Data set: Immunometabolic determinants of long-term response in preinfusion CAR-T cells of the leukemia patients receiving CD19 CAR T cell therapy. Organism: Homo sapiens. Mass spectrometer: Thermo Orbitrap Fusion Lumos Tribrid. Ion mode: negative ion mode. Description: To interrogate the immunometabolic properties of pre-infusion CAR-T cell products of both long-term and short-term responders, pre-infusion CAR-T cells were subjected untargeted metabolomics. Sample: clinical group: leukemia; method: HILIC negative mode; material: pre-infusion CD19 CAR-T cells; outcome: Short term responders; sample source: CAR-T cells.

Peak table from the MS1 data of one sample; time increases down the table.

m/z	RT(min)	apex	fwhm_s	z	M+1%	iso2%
201.6869	14.81	6.6e4	8	-	-	-
239.0926	14.83	2.9e4	15	-	-	-
202.0589	14.84	1.8e5	6	-	-	-
278.9971	14.84	3.0e4	55	-	-	-
183.0658	14.85	2.9e4	11	-	-	-
137.9405	14.86	2.3e5	60	-	-	-
201.6830	14.87	8.7e4	4	-	-	-
75.0087	14.90	3.2e5	17	-	-	-
325.1842	14.91	1.9e5	87	-	-	-
138.9875	14.91	7.5e4	82	-	-	-
112.9813	14.91	3.9e4	5	-	-	-
165.0556	14.91	2.9e4	49	-	-	-
173.9575	14.91	1.1e5	109	-	-	-
85.0295	14.91	1.1e5	83	-	-	-
117.9287	14.92	2.5e5	12	-	-	-
166.0145	14.92	8.3e4	19	-	-	-
201.6866	14.92	7.1e4	4	-	-	-
202.0365	14.93	6.0e4	3	-	-	-
288.0017	14.94	4.5e4	6	-	-	-
93.0094	14.95	2.2e5	109	-	-	-
117.9287	14.96	2.6e5	3	-	-	-
112.9898	14.96	8.6e4	3	-	-	-
112.9905	14.96	6.8e4	4	-	-	-
154.9474	14.98	3.1e5	103	-	-	-
285.9997	14.98	2.3e5	49	-	-	-
114.9341	14.98	1.2e5	157	-	-	-
